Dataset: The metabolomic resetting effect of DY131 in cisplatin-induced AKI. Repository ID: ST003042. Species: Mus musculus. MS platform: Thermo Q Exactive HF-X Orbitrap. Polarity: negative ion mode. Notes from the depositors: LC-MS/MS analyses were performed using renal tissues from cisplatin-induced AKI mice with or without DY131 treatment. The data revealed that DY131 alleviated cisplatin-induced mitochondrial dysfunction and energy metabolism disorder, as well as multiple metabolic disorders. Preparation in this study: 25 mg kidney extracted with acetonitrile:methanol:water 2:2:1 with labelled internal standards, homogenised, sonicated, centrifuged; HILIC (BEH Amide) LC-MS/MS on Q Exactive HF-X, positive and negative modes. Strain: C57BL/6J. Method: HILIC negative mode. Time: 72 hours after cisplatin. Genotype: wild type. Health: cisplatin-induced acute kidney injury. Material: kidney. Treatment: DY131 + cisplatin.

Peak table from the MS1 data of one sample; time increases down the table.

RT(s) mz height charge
573 172.097 2.1e4 -
574 225.149 1.7e4 -
575 99.007 5.1e4 -
575 294.993 3.2e4 -
575 294.880 1.8e4 -
575 186.113 1.4e4 -
576 112.039 7.8e4 -
576 239.016 3.2e4 -
577 328.185 1.4e4 -
577 352.849 1.2e4 -
578 290.946 2.0e4 -
579 310.174 1.5e4 -
580 270.925 2.9e4 -
580 134.893 2.7e4 -
580 202.026 1.8e4 -
581 236.952 5.3e4 -
581 135.044 4.2e4 -
581 160.060 1.1e4 -
582 262.953 1.2e5 -
582 278.000 1.4e4 -
583 146.024 2.8e4 -
584 274.989 3.0e4 -
584 128.900 2.7e4 -
584 140.011 2.1e4 -
585 282.975 1.8e4 -
585 167.118 1.4e4 -
586 82.953 1.2e5 -
586 109.039 4.9e4 -
586 137.023 4.2e4 -
587 192.022 6.6e4 1
587 233.154 2.2e4 -
588 84.950 5.4e4 -
588 171.909 1.9e4 -
589 170.081 1.2e4 -
590 143.070 6.2e4 -
590 247.989 2.9e4 -
590 225.149 2.5e4 -
590 239.077 2.2e4 -
590 283.130 1.7e4 -
590 263.952 1.6e4 -
590 160.039 1.2e4 -
591 100.003 3.7e4 -
591 153.029 2.1e4 -
591 168.980 1.6e4 -
591 211.108 1.6e4 -
591 199.133 1.5e4 -
591 181.050 1.4e4 -
591 290.946 1.4e4 -
592 176.034 4.1e4 -
592 154.061 2.2e4 -
593 129.055 9.2e4 -
593 117.927 3.9e4 -
593 209.045 2.6e4 -
593 305.000 2.2e4 -
593 124.039 1.3e5 -
593 340.930 5.9e4 -
593 177.039 3.4e4 -
593 159.065 2.9e4 -
594 115.039 1.5e5 -
594 326.187 2.7e4 -
594 390.868 2.1e4 -
594 347.039 1.5e4 -
594 298.932 1.2e4 -
594 269.212 1.2e4 -
595 195.905 1.3e5 -
595 272.883 1.1e5 -
595 110.024 7.1e4 -
595 192.910 4.7e4 -
595 330.901 4.7e4 -
595 298.156 2.2e4 -
595 339.200 2.1e4 -
595 273.883 2.1e4 -
595 306.171 1.6e4 -
595 350.860 1.6e4 -
595 106.040 1.3e4 -
597 207.011 2.3e4 -
597 239.016 2.2e4 -
598 252.924 2.3e5 -
598 234.913 1.5e5 -
598 80.916 3.7e4 -
598 237.091 3.5e4 -
598 138.979 1.9e4 -
598 249.153 1.7e4 -
598 225.168 1.7e4 -
599 137.939 1.3e5 -
599 227.004 4.7e4 -
599 167.118 2.5e4 -
599 328.184 1.6e4 -
599 294.880 1.5e4 -
599 222.967 1.5e4 -
599 240.870 1.2e4 -
599 181.050 1.1e4 -
600 114.935 1.8e5 -
600 336.898 6.1e4 -
600 146.045 4.1e4 -
600 132.029 3.5e4 -
600 310.902 2.9e4 -
600 244.960 2.1e4 -
600 346.056 1.8e4 -
600 170.081 1.6e4 -
600 186.076 1.4e4 -
600 304.928 1.4e4 -
600 358.909 1.2e4 -
601 166.983 1.5e5 -
601 173.956 7.1e4 -
601 300.967 3.9e4 -
601 292.891 3.6e4 -
602 210.931 1.2e5 -
602 232.924 1.0e5 -
602 256.960 4.9e4 -
602 312.171 3.8e4 -
602 250.981 3.4e4 -
602 211.930 1.4e4 -
603 196.994 1.6e5 -
603 197.993 1.9e4 -
603 86.024 1.7e4 -
603 212.092 1.7e4 -
603 360.935 1.4e4 -
603 192.066 1.2e4 -
604 221.030 3.5e4 -
604 335.902 2.2e4 -
604 167.982 1.9e4 -
604 169.061 1.3e4 -
605 347.039 1.1e4 -
606 233.923 1.5e4 -
608 209.934 2.9e4 -
610 308.186 1.2e4 -
611 108.044 1.7e4 -
611 306.171 1.6e4 -
611 200.911 1.1e4 -
612 286.911 3.4e4 -
612 313.931 2.1e4 -
612 254.960 1.6e4 -
612 334.938 9.9e3 -
613 235.953 1.0e5 -
613 337.898 1.6e4 -
614 389.291 6.3e3 -
616 112.954 5.6e4 -
616 278.000 1.9e4 -
616 338.895 8.5e3 -
616 299.007 7.6e3 -
617 221.066 2.7e4 -
618 95.951 6.8e4 -
619 314.929 1.1e4 -
620 186.113 1.0e4 -
621 102.018 2.4e4 -
621 295.227 1.2e4 -
621 278.176 1.0e4 -
621 183.102 8.7e3 -
624 246.981 9.0e3 -
625 237.950 8.1e3 -
626 181.008 1.3e4 -
626 418.901 1.2e4 -
626 347.038 5.4e3 -
627 183.004 1.1e4 -
628 237.091 1.1e4 -
629 200.022 1.2e4 -
630 313.930 1.0e4 -
630 299.971 8.0e3 -
631 425.123 5.9e3 -
633 280.236 1.6e4 -
633 249.153 7.7e3 -
635 104.034 7.7e3 -
635 246.981 6.8e3 -
638 213.185 7.9e3 -
639 126.903 7.8e3 -
640 254.015 9.8e3 -
641 163.017 1.7e4 -
641 182.988 1.4e4 -
641 211.133 9.9e3 -
644 280.236 1.1e4 -
644 343.898 8.1e3 -
645 185.154 1.4e4 -
646 85.028 6.1e4 -
646 184.061 8.4e3 -
647 138.018 1.2e5 -
649 134.893 1.7e4 -
649 213.185 7.9e3 -
650 221.066 3.3e4 -
650 241.217 1.7e4 -
650 368.207 6.3e3 -
651 96.008 5.2e4 -
651 209.948 8.0e3 -
652 343.898 8.2e3 -
653 86.024 2.6e4 -
654 339.927 1.6e4 -
655 253.217 1.9e4 -
655 269.212 1.2e4 -
656 132.867 1.6e4 -
657 425.123 8.9e3 -
658 239.999 1.8e4 -
658 269.915 1.5e4 -
659 169.061 2.3e4 -
659 200.911 1.4e4 -
659 170.081 1.4e4 -
660 233.154 3.0e4 -
660 258.921 2.9e4 -
660 308.187 1.9e4 -
660 276.932 1.7e4 -
660 280.236 1.7e4 -
661 85.003 1.1e5 -
661 357.938 2.8e4 -
662 204.970 1.7e4 -
662 300.968 1.5e4 -
663 231.943 1.5e4 -
663 248.973 6.0e4 -
663 203.988 1.6e4 -
664 162.939 5.0e4 -
664 184.937 4.5e4 -
664 191.055 2.8e4 -
664 328.185 2.7e4 -
664 284.267 2.6e4 -
664 336.899 2.6e4 -
665 168.102 3.1e4 -
666 156.990 9.9e4 -
667 99.005 1.0e5 -
668 91.029 3.5e4 -
668 194.081 1.9e4 -
668 182.081 1.9e4 -
669 186.932 2.1e4 -
669 153.029 1.9e4 -
670 237.091 2.4e4 -
671 101.980 3.9e4 -
671 104.034 1.9e4 -
672 156.997 1.2e5 -
672 181.008 3.0e4 -
672 168.066 3.0e4 -
673 101.023 2.3e5 -
673 166.983 1.3e5 -
673 134.972 6.3e4 -
674 159.008 5.3e4 -
674 182.988 2.9e4 -
674 201.024 2.5e4 -
674 169.061 2.1e4 -
675 84.008 2.0e4 -
677 211.108 2.5e4 -
678 156.990 1.3e5 -
678 243.062 2.0e4 -
679 129.055 9.5e4 -
679 267.073 6.1e4 -
681 244.960 2.5e4 -
681 182.081 2.1e4 -
681 194.081 1.8e4 -
682 129.091 8.7e4 -
683 116.034 7.1e4 -
683 160.039 2.7e4 -
684 86.024 4.1e4 -
684 293.891 2.4e4 -
685 168.102 3.7e4 -
686 118.040 4.1e4 -
687 156.997 1.5e5 -
687 223.027 2.6e4 -
687 204.970 2.0e4 -
688 308.186 2.8e4 -
689 133.049 3.4e4 -
691 99.019 6.5e4 -
691 77.968 3.3e4 -
692 310.174 4.0e4 -
692 391.286 1.9e4 -
694 162.055 3.3e4 -
695 116.034 6.7e4 -
698 237.091 1.8e4 -
699 169.061 2.5e4 -
699 191.055 1.8e4 -
700 149.001 1.9e4 -
700 280.997 2.8e4 -
702 180.041 3.3e4 -
702 181.034 1.6e4 -
702 340.203 1.4e4 -
703 142.019 5.1e4 -
703 253.217 2.3e4 -
704 100.003 2.4e4 -
705 170.081 2.6e4 -
705 128.900 2.3e4 -
705 391.286 1.9e4 -
707 173.081 3.4e4 -
707 211.108 3.0e4 -
